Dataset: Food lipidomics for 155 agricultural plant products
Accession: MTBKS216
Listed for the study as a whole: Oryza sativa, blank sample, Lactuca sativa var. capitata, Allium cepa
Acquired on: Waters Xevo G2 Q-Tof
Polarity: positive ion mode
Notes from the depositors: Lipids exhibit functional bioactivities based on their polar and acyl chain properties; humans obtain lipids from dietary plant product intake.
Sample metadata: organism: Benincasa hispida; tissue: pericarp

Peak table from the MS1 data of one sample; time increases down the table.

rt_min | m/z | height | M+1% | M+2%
0.24 | 579.171 | 3.8e2 | - | -
0.26 | 225.077 | 1.1e3 | - | -
0.26 | 139.915 | 4.6e2 | - | -
0.27 | 118.086 | 1.2e3 | - | -
0.27 | 163.062 | 1.0e3 | - | -
0.27 | 104.107 | 1.0e3 | - | -
0.27 | 309.041 | 7.0e2 | - | -
0.27 | 167.091 | 6.6e2 | - | -
0.27 | 165.057 | 6.6e2 | - | -
0.27 | 361.117 | 6.4e2 | - | -
0.27 | 187.098 | 5.5e2 | - | -
0.27 | 372.115 | 5.1e2 | - | -
0.27 | 182.189 | 4.6e2 | - | -
0.27 | 130.098 | 4.5e2 | - | -
0.27 | 413.106 | 3.7e2 | - | -
0.28 | 224.076 | 9.8e2 | - | -
0.28 | 235.157 | 9.2e2 | - | -
0.28 | 120.083 | 8.6e2 | - | -
0.28 | 245.006 | 8.6e2 | - | -
0.28 | 143.034 | 6.0e2 | - | -
0.28 | 252.015 | 5.9e2 | - | -
0.28 | 395.070 | 5.7e2 | - | -
0.28 | 289.033 | 4.8e2 | - | -
0.28 | 195.122 | 4.5e2 | - | -
0.28 | 503.197 | 4.3e2 | - | -
0.28 | 156.111 | 3.8e2 | - | -
0.28 | 409.175 | 3.7e2 | - | -
0.28 | 149.025 | 3.4e2 | - | -
0.30 | 207.048 | 1.3e3 | - | -
0.30 | 425.160 | 5.4e2 | - | -
0.30 | 189.136 | 5.4e2 | - | -
0.30 | 115.040 | 4.4e2 | - | -
0.30 | 117.091 | 4.3e2 | - | -
0.30 | 309.072 | 4.2e2 | - | -
0.30 | 203.152 | 3.6e2 | - | -
0.31 | 247.038 | 1.0e3 | - | -
0.31 | 426.081 | 9.4e2 | - | -
0.31 | 235.082 | 8.5e2 | - | -
0.31 | 473.215 | 8.0e2 | - | -
0.31 | 190.953 | 7.3e2 | - | -
0.31 | 311.157 | 6.1e2 | - | -
0.31 | 157.121 | 5.5e2 | - | -
0.31 | 189.130 | 5.4e2 | - | -
0.31 | 171.027 | 3.8e2 | - | -
0.31 | 193.147 | 3.6e2 | - | -
0.31 | 226.080 | 3.5e2 | - | -
0.31 | 176.104 | 1.1e3 | 20 | -
0.31 | 197.119 | 1.0e3 | - | -
0.31 | 381.080 | 9.9e2 | - | -
0.31 | 249.097 | 7.8e2 | - | -
0.31 | 365.064 | 7.4e2 | - | -
0.31 | 487.192 | 7.1e2 | - | -
0.31 | 170.128 | 6.1e2 | - | -
0.31 | 327.208 | 6.0e2 | - | -
0.31 | 193.142 | 5.5e2 | - | -
0.31 | 135.103 | 5.4e2 | - | -
0.31 | 190.099 | 5.3e2 | - | -
0.31 | 459.233 | 4.5e2 | - | -
0.31 | 404.159 | 3.9e2 | - | -
0.31 | 183.098 | 3.8e2 | - | -
0.31 | 172.132 | 3.7e2 | - | -
0.32 | 156.076 | 1.3e3 | - | -
0.32 | 409.108 | 6.1e2 | - | -
0.32 | 691.291 | 5.0e2 | 52 | -
0.32 | 120.076 | 4.1e2 | - | -
0.32 | 471.200 | 6.5e2 | - | -
0.32 | 441.235 | 4.4e2 | - | -
0.32 | 265.140 | 4.2e2 | - | -
0.32 | 332.138 | 3.9e2 | - | -
0.33 | 705.303 | 7.0e2 | - | -
0.33 | 719.335 | 6.7e2 | - | -
0.33 | 191.164 | 1.1e3 | - | -
0.33 | 441.246 | 6.8e2 | - | -
0.33 | 203.110 | 5.7e2 | - | -
0.33 | 298.094 | 5.7e2 | - | -
0.33 | 137.069 | 5.7e2 | - | -
0.33 | 155.107 | 3.7e2 | - | -
0.33 | 207.071 | 3.6e2 | - | -
0.34 | 200.071 | 1.2e3 | - | -
0.34 | 375.200 | 9.6e2 | - | -
0.34 | 165.103 | 9.2e2 | - | -
0.34 | 455.215 | 7.6e2 | - | -
0.34 | 439.216 | 7.2e2 | - | -
0.34 | 137.072 | 6.5e2 | - | -
0.34 | 163.070 | 5.5e2 | - | -
0.34 | 201.073 | 3.5e2 | - | -
0.34 | 172.138 | 3.4e2 | - | -
0.34 | 673.294 | 4.7e2 | - | -
0.34 | 254.130 | 4.6e2 | - | -
0.34 | 269.175 | 3.7e2 | - | -
0.34 | 251.174 | 3.3e2 | - | -
0.34 | 171.149 | 9.9e2 | - | -
0.34 | 327.203 | 7.6e2 | - | -
0.36 | 227.155 | 1.1e3 | - | -
0.36 | 197.001 | 7.2e2 | - | -
0.36 | 212.167 | 4.7e2 | - | -
0.36 | 213.149 | 4.6e2 | - | -
0.36 | 213.146 | 4.0e2 | - | -
0.36 | 237.187 | 6.0e2 | - | -
0.36 | 208.136 | 5.8e2 | - | -
0.36 | 155.975 | 4.8e2 | - | -
0.37 | 268.195 | 3.4e2 | - | -
0.37 | 226.148 | 1.1e3 | - | -
0.37 | 235.171 | 6.5e2 | - | -
0.37 | 207.162 | 6.0e2 | - | -
0.38 | 229.144 | 4.1e2 | - | -
0.38 | 209.114 | 3.8e2 | - | -
0.38 | 208.132 | 5.0e2 | - | -
0.39 | 211.136 | 3.8e2 | - | -
0.39 | 268.191 | 4.9e2 | - | -
0.39 | 128.109 | 4.8e2 | - | -
0.40 | 197.001 | 6.5e2 | - | -
0.40 | 183.147 | 3.7e2 | - | -
0.40 | 149.022 | 3.6e2 | - | -
0.40 | 199.167 | 6.7e2 | - | -
0.40 | 130.051 | 3.6e2 | - | -
0.40 | 214.184 | 3.3e2 | - | -
0.41 | 146.981 | 4.1e2 | - | -
0.42 | 181.124 | 4.2e2 | - | -
0.43 | 147.929 | 1.1e3 | - | -
0.43 | 195.136 | 6.7e2 | - | -
0.43 | 219.172 | 4.4e2 | - | -
0.44 | 268.194 | 8.3e2 | - | -
0.44 | 237.187 | 3.6e2 | - | -
0.45 | 144.981 | 6.3e2 | - | -
0.45 | 283.157 | 6.0e2 | - | -
0.45 | 111.093 | 5.9e2 | - | -
0.46 | 170.129 | 8.4e2 | - | -
0.46 | 149.019 | 3.5e2 | - | -
0.46 | 182.987 | 4.4e2 | - | -
0.46 | 268.197 | 1.1e3 | - | -
0.46 | 199.180 | 3.9e2 | - | -
0.47 | 188.963 | 1.0e3 | - | -
0.47 | 195.138 | 8.0e2 | - | -
0.47 | 149.926 | 3.9e2 | - | -
0.48 | 149.025 | 4.2e2 | - | -
0.48 | 199.165 | 3.5e2 | - | -
0.49 | 225.140 | 7.1e2 | - | -
0.50 | 283.175 | 9.6e2 | - | -
0.50 | 146.975 | 3.4e2 | - | -
0.50 | 193.126 | 5.7e2 | - | -
0.51 | 147.933 | 9.6e2 | - | -
0.52 | 255.160 | 9.4e2 | - | -
0.52 | 270.209 | 4.1e2 | - | -
0.52 | 190.956 | 7.3e2 | - | -
0.52 | 193.122 | 7.0e2 | - | -
0.53 | 197.002 | 8.1e2 | - | -
0.53 | 169.133 | 3.6e2 | - | -
0.53 | 146.980 | 6.0e2 | - | -
0.53 | 199.176 | 5.0e2 | - | -
0.54 | 149.025 | 4.6e2 | - | -
0.55 | 249.207 | 1.1e3 | - | -
0.55 | 190.954 | 6.9e2 | - | -
0.55 | 279.162 | 6.3e2 | - | -
0.56 | 171.149 | 1.0e3 | - | -
0.56 | 255.165 | 7.3e2 | - | -
0.56 | 144.984 | 5.8e2 | - | -
0.57 | 190.960 | 6.7e2 | - | -
0.57 | 146.984 | 3.8e2 | - | -
0.57 | 197.154 | 3.6e2 | - | -
0.57 | 199.170 | 4.0e2 | - | -
0.58 | 270.208 | 7.0e2 | - | -
0.58 | 125.075 | 5.3e2 | - | -
0.59 | 171.147 | 6.8e2 | - | -
0.60 | 188.956 | 9.6e2 | - | -
0.60 | 249.204 | 1.0e3 | - | -
0.60 | 190.956 | 6.5e2 | - | -
0.61 | 155.973 | 5.1e2 | - | -
0.62 | 270.211 | 5.7e2 | - | -
0.62 | 169.131 | 7.1e2 | - | -
0.62 | 274.271 | 9.6e2 | - | -
0.62 | 270.203 | 9.3e2 | - | -
0.63 | 226.201 | 5.1e2 | - | -
0.63 | 249.206 | 1.1e3 | - | -
0.63 | 274.275 | 6.6e2 | - | -
0.65 | 171.152 | 8.8e2 | - | -
0.65 | 171.144 | 8.5e2 | - | -
0.65 | 226.196 | 5.8e2 | - | -
0.66 | 155.976 | 4.5e2 | - | -
0.66 | 149.932 | 1.1e3 | - | -
0.67 | 147.928 | 7.5e2 | - | -
0.67 | 169.133 | 5.1e2 | - | -
0.68 | 188.960 | 7.7e2 | - | -
0.68 | 199.169 | 4.0e2 | - | -
0.69 | 182.984 | 4.4e2 | - | -
0.69 | 195.127 | 3.8e2 | - | -
0.70 | 147.930 | 7.9e2 | - | -
0.71 | 288.288 | 5.6e2 | - | -
0.72 | 274.272 | 1.2e3 | - | -
0.72 | 772.456 | 3.6e2 | - | -
0.73 | 171.148 | 9.8e2 | - | -
0.74 | 144.980 | 3.6e2 | - | -
0.75 | 190.960 | 1.0e3 | - | -
0.75 | 170.129 | 7.3e2 | - | -
0.75 | 218.159 | 3.8e2 | - | -
0.76 | 283.197 | 6.0e2 | - | -
0.76 | 274.281 | 3.6e2 | - | -
0.76 | 318.300 | 3.4e2 | - | -
0.77 | 195.139 | 6.2e2 | - | -
0.77 | 128.110 | 4.9e2 | - | -
0.77 | 144.982 | 4.8e2 | - | -
0.77 | 207.160 | 3.5e2 | - | -
0.77 | 290.267 | 3.5e2 | - | -
0.78 | 289.285 | 4.7e2 | - | -
0.78 | 218.151 | 3.7e2 | - | -
0.79 | 244.254 | 3.7e2 | - | -
0.81 | 270.201 | 6.0e2 | - | -
0.83 | 288.289 | 1.0e3 | - | -
0.84 | 288.284 | 6.4e2 | - | -
0.85 | 129.104 | 4.0e2 | - | -
0.85 | 270.195 | 3.7e2 | - | -
0.85 | 244.266 | 3.5e2 | - | -
0.87 | 207.159 | 3.6e2 | - | -
0.89 | 182.987 | 5.9e2 | - | -
0.89 | 324.236 | 4.7e2 | - | -
0.89 | 144.985 | 6.0e2 | - | -
0.89 | 294.217 | 3.6e2 | - | -
0.90 | 149.933 | 7.1e2 | - | -
0.90 | 227.167 | 5.6e2 | - | -
0.90 | 128.105 | 3.4e2 | - | -
0.91 | 147.932 | 9.7e2 | - | -
0.91 | 209.191 | 4.2e2 | - | -
0.92 | 153.129 | 5.3e2 | - | -
0.92 | 129.101 | 3.4e2 | - | -
0.94 | 141.959 | 3.8e2 | - | -
0.95 | 196.996 | 6.1e2 | - | -
0.95 | 227.163 | 4.0e2 | - | -
0.95 | 220.170 | 4.8e2 | - | -
0.96 | 197.001 | 6.7e2 | - | -
0.96 | 149.026 | 3.4e2 | - | -
0.97 | 275.197 | 5.3e2 | - | -
0.97 | 128.105 | 3.4e2 | - | -
0.97 | 171.145 | 1.1e3 | - | -
0.98 | 435.295 | 5.5e2 | - | -
0.99 | 149.023 | 4.2e2 | - | -
0.99 | 454.332 | 3.6e2 | - | -
0.99 | 227.202 | 3.9e2 | - | -
1.00 | 299.183 | 5.6e2 | - | -
1.01 | 171.152 | 7.3e2 | - | -
1.01 | 170.130 | 8.9e2 | - | -
1.01 | 129.101 | 3.5e2 | - | -
1.02 | 188.956 | 8.4e2 | - | -
1.02 | 295.210 | 3.6e2 | - | -
1.02 | 435.288 | 6.8e2 | - | -
1.04 | 196.998 | 6.7e2 | - | -
1.05 | 144.981 | 5.8e2 | - | -
1.06 | 182.984 | 5.8e2 | - | -
1.06 | 128.108 | 4.6e2 | - | -
1.06 | 222.123 | 3.4e2 | - | -
1.06 | 171.149 | 1.1e3 | - | -
1.06 | 147.933 | 1.0e3 | - | -
1.06 | 190.950 | 4.4e2 | - | -
1.07 | 144.985 | 4.4e2 | - | -
1.07 | 155.974 | 3.7e2 | - | -
1.07 | 277.179 | 9.4e2 | - | -
1.09 | 170.133 | 7.1e2 | - | -
1.09 | 295.206 | 6.6e2 | - | -
1.10 | 199.169 | 1.0e3 | - | -
1.10 | 251.184 | 5.1e2 | - | -
1.10 | 197.001 | 8.1e2 | - | -
1.11 | 207.159 | 4.6e2 | - | -
1.11 | 149.023 | 3.6e2 | - | -
1.13 | 170.129 | 7.0e2 | - | -
1.14 | 144.982 | 6.2e2 | - | -
1.14 | 129.103 | 5.1e2 | - | -
1.14 | 302.304 | 4.2e2 | - | -
1.15 | 188.959 | 1.1e3 | - | -
1.15 | 149.020 | 3.6e2 | - | -
1.16 | 199.169 | 5.9e2 | - | -
1.16 | 197.003 | 5.2e2 | - | -
1.16 | 182.988 | 4.8e2 | - | -
1.16 | 128.106 | 4.2e2 | - | -
1.18 | 302.305 | 4.3e2 | - | -
1.18 | 167.143 | 3.8e2 | - | -
1.18 | 297.191 | 4.4e2 | - | -
1.19 | 158.154 | 5.4e2 | - | -
1.20 | 197.000 | 8.1e2 | - | -
1.20 | 149.931 | 1.3e3 | - | -
1.20 | 199.175 | 4.0e2 | - | -
1.21 | 171.149 | 9.3e2 | - | -
1.21 | 221.113 | 4.2e2 | - | -
1.21 | 293.210 | 3.6e2 | - | -
1.21 | 275.200 | 3.3e2 | - | -
1.21 | 277.217 | 9.2e2 | - | -
1.21 | 316.320 | 3.7e2 | - | -
1.22 | 316.315 | 5.2e2 | - | -
1.23 | 169.130 | 5.4e2 | - | -
1.23 | 198.097 | 5.0e2 | - | -
1.23 | 227.200 | 3.3e2 | - | -
1.23 | 277.214 | 1.2e3 | - | -
1.23 | 147.926 | 6.3e2 | - | -
1.24 | 190.958 | 1.2e3 | - | -
1.24 | 170.132 | 9.7e2 | - | -
1.24 | 220.114 | 8.7e2 | - | -
1.25 | 129.102 | 4.4e2 | - | -
1.26 | 147.934 | 8.8e2 | - | -
1.26 | 171.124 | 3.3e2 | - | -
1.26 | 241.214 | 3.3e2 | - | -
1.26 | 220.110 | 7.5e2 | - | -
1.26 | 200.200 | 4.3e2 | - | -
1.27 | 190.960 | 8.1e2 | - | -
1.27 | 331.247 | 1.0e3 | - | -
1.27 | 182.982 | 5.0e2 | - | -
1.27 | 278.218 | 3.7e2 | - | -
1.28 | 170.129 | 8.8e2 | - | -
1.28 | 267.173 | 6.2e2 | - | -
1.28 | 177.055 | 3.7e2 | - | -
1.28 | 144.981 | 3.6e2 | - | -
1.29 | 301.135 | 3.8e2 | - | -
1.29 | 280.163 | 1.1e3 | - | -
1.29 | 210.083 | 4.7e2 | - | -
1.30 | 301.145 | 4.0e2 | - | -
1.33 | 518.321 | 1.1e3 | - | -
1.33 | 251.129 | 6.2e2 | - | -
1.33 | 128.106 | 4.3e2 | - | -
1.33 | 198.091 | 3.7e2 | - | -
1.33 | 392.262 | 3.6e2 | - | -
1.34 | 191.071 | 9.8e2 | - | -
1.34 | 167.034 | 9.0e2 | - | -
1.34 | 206.093 | 7.1e2 | - | -
1.34 | 362.222 | 5.6e2 | - | -
1.35 | 199.171 | 5.9e2 | - | -
1.35 | 241.210 | 5.6e2 | - | -
1.35 | 317.286 | 4.4e2 | - | -
1.38 | 211.167 | 3.3e2 | - | -
1.38 | 167.106 | 3.3e2 | - | -
1.38 | 213.184 | 4.5e2 | - | -
1.38 | 282.165 | 5.7e2 | - | -
1.38 | 519.328 | 3.3e2 | - | -
1.39 | 197.001 | 6.5e2 | - | -
1.39 | 153.132 | 5.8e2 | - | -
1.39 | 182.981 | 4.7e2 | - | -
1.39 | 185.080 | 5.0e2 | - | -
1.40 | 171.148 | 8.5e2 | - | -
1.40 | 199.171 | 7.4e2 | - | -
1.40 | 519.334 | 5.1e2 | - | -
1.41 | 301.208 | 3.8e2 | - | -
1.42 | 142.123 | 4.9e2 | - | -
1.42 | 114.091 | 3.6e2 | - | -
1.43 | 155.973 | 4.0e2 | - | -
1.44 | 128.108 | 6.7e2 | - | -
1.44 | 190.957 | 1.1e3 | - | -
1.45 | 170.130 | 7.6e2 | - | -
1.46 | 241.204 | 5.5e2 | - | -
1.46 | 169.133 | 5.0e2 | - | -
1.47 | 147.932 | 1.0e3 | - | -
1.47 | 279.229 | 8.6e2 | - | -
1.47 | 183.147 | 3.6e2 | - | -
1.47 | 171.142 | 4.9e2 | - | -
1.47 | 301.216 | 4.8e2 | - | -
1.48 | 170.126 | 6.4e2 | - | -
1.49 | 277.217 | 5.5e2 | - | -
1.49 | 147.931 | 9.7e2 | - | -
1.50 | 188.958 | 9.3e2 | - | -
1.51 | 155.116 | 3.3e2 | - | -
1.51 | 171.147 | 8.2e2 | - | -
1.51 | 213.185 | 4.3e2 | - | -
1.52 | 199.170 | 5.7e2 | - | -
1.52 | 182.989 | 3.9e2 | - | -
1.53 | 149.022 | 6.7e2 | - | -
1.53 | 546.363 | 6.0e2 | 50 | -
1.53 | 410.284 | 5.2e2 | - | -
1.53 | 335.253 | 5.0e2 | - | -
1.53 | 538.303 | 3.6e2 | - | -
1.54 | 497.310 | 8.9e2 | 36 | -
1.54 | 354.277 | 7.6e2 | - | -
1.54 | 515.318 | 3.4e2 | - | -
1.54 | 354.262 | 6.9e2 | - | -
1.54 | 319.304 | 4.0e2 | - | -
1.54 | 318.303 | 9.3e2 | - | -
1.54 | 149.025 | 5.5e2 | - | -
1.55 | 574.395 | 4.1e2 | - | -
1.55 | 560.376 | 3.9e2 | - | -
1.56 | 190.956 | 1.1e3 | - | -
1.56 | 207.155 | 3.5e2 | - | -
1.57 | 144.984 | 4.3e2 | - | -
1.57 | 207.161 | 3.5e2 | - | -
1.57 | 196.998 | 4.8e2 | - | -
1.58 | 227.196 | 4.4e2 | - | -
1.58 | 391.291 | 4.4e2 | - | -
1.60 | 149.022 | 5.9e2 | - | -
1.60 | 129.105 | 3.5e2 | - | -
1.60 | 188.958 | 1.1e3 | - | -
1.60 | 155.972 | 4.0e2 | - | -
1.60 | 197.003 | 3.6e2 | - | -
1.60 | 213.186 | 3.3e2 | - | -
1.61 | 155.115 | 3.5e2 | - | -
1.61 | 301.214 | 8.4e2 | - | -
1.61 | 170.129 | 8.2e2 | - | -
1.62 | 149.932 | 1.0e3 | - | -
1.62 | 156.138 | 5.7e2 | - | -
1.63 | 313.273 | 5.3e2 | - | -
1.66 | 185.081 | 1.2e3 | - | -
1.66 | 461.284 | 9.0e2 | - | -
1.66 | 490.294 | 5.2e2 | 48 | -
1.66 | 441.187 | 5.2e2 | - | -
1.68 | 435.267 | 6.6e2 | - | -
1.68 | 536.343 | 4.2e2 | - | -
1.69 | 441.194 | 1.0e3 | - | -
1.69 | 461.278 | 9.4e2 | - | -
